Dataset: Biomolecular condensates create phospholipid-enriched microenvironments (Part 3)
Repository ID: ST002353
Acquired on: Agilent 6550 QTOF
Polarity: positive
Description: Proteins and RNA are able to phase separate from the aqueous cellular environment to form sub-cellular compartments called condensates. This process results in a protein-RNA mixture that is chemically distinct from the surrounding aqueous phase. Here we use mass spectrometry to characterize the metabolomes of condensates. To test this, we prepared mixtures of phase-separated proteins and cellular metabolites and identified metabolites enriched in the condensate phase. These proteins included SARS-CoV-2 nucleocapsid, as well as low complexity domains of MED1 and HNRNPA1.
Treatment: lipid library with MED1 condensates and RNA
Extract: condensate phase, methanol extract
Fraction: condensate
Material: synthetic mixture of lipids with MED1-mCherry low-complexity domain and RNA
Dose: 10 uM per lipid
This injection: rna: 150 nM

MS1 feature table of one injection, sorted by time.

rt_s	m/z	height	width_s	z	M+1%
553	343.225	9.1e3	6	-	-
553	267.159	8.7e3	11	-	-
553	285.214	8.6e3	6	-	-
553	342.226	8.5e3	9	-	-
553	335.331	8.4e3	9	-	-
553	357.277	8.4e3	10	-	-
553	341.198	8.4e3	8	-	-
553	313.273	8.3e3	11	-	-
553	269.173	8.3e3	7	-	-
553	561.534	7.8e3	7	-	-
553	719.010	7.7e3	7	-	-
553	342.015	7.4e3	8	-	-
553	367.224	7.1e3	7	-	-
553	922.010	7.0e3	7	-	-
553	205.158	7.0e3	7	-	-
553	257.180	6.9e3	7	-	-
553	223.169	6.4e3	6	-	-
553	399.248	6.3e3	6	-	-
553	250.144	6.3e3	7	-	-
553	86.060	6.3e3	5	-	-
553	792.629	5.7e3	7	-	-
553	230.175	5.4e3	6	-	-
553	411.360	5.3e3	5	-	-
553	181.122	5.3e3	5	-	-
553	338.234	5.3e3	6	-	-
553	256.192	5.2e3	5	-	-
553	235.132	5.2e3	4	-	-
553	343.289	5.1e3	5	-	-
553	176.102	5.0e3	5	-	-
553	373.267	4.9e3	5	-	-
553	264.159	4.8e3	4	-	-
553	130.050	4.4e3	4	-	-
553	282.279	4.4e3	4	-	-
554	412.281	3.2e4	16	-	-
554	302.197	2.6e4	21	-	-
554	547.519	2.4e4	8	1	35
554	318.301	2.3e4	7	-	-
554	263.235	1.7e4	16	-	-
554	333.168	1.6e4	13	-	-
554	262.180	1.5e4	10	-	-
554	347.183	1.5e4	14	1	38
554	173.092	1.3e4	11	-	-
554	190.072	1.3e4	7	-	-
554	252.240	1.2e4	15	-	-
554	161.096	1.1e4	11	-	-
554	149.060	1.0e4	13	-	-
554	371.289	8.9e3	11	-	-
554	114.055	8.7e3	4	-	-
554	301.213	8.1e3	9	-	-
554	276.193	7.0e3	5	-	-
554	275.163	4.3e3	4	-	-
554	197.119	4.2e3	4	-	-
555	531.489	5.1e4	8	1	36
555	118.086	3.7e4	14	-	-
555	545.504	3.0e4	8	1	39
555	210.134	2.6e4	8	-	-
555	240.108	2.2e4	5	-	-
555	533.503	1.7e4	7	1	37
555	188.128	1.6e4	6	-	-
555	235.169	1.3e4	16	-	-
555	367.094	1.2e4	11	-	-
555	281.136	1.1e4	5	-	-
555	174.148	9.2e3	7	-	-
555	379.186	8.4e3	9	-	-
555	185.153	8.2e3	11	-	-
555	480.329	8.0e3	8	-	-
555	299.229	7.9e3	9	-	-
556	245.063	3.9e4	6	-	-
556	519.488	3.6e4	7	1	39
556	644.326	2.3e4	8	-	-
556	710.424	2.1e4	6	-	-
556	789.445	1.2e4	5	-	-
557	517.473	3.7e4	8	1	37
557	858.330	3.1e4	6	-	-
557	487.287	2.5e4	4	-	-
557	860.328	1.4e4	4	-	-
558	1131.757	6.7e4	6	1	60
558	329.096	5.4e4	6	-	-
558	218.139	4.4e4	5	-	-
558	503.457	3.9e4	8	1	37
558	290.269	2.4e4	6	-	-
566	184.073	3.3e4	17	-	-
572	443.233	2.6e4	8	-	-
572	1131.756	2.3e4	7	-	-
574	496.304	2.1e4	5	-	-
575	284.134	1.9e4	5	-	-
576	261.109	5.0e4	11	-	-
576	326.378	2.3e4	7	-	-
576	306.192	2.2e4	5	-	-
576	401.263	2.2e4	8	-	-
576	237.221	1.8e4	8	-	-
576	345.070	1.8e4	4	-	-
576	325.164	1.4e4	5	-	-
577	174.076	5.5e4	12	-	-
577	385.091	5.3e4	9	-	-
577	201.087	4.6e4	10	-	-
577	251.237	3.2e4	14	-	-
577	223.206	2.9e4	13	-	-
577	310.202	2.8e4	12	-	-
577	858.527	2.2e4	6	-	-
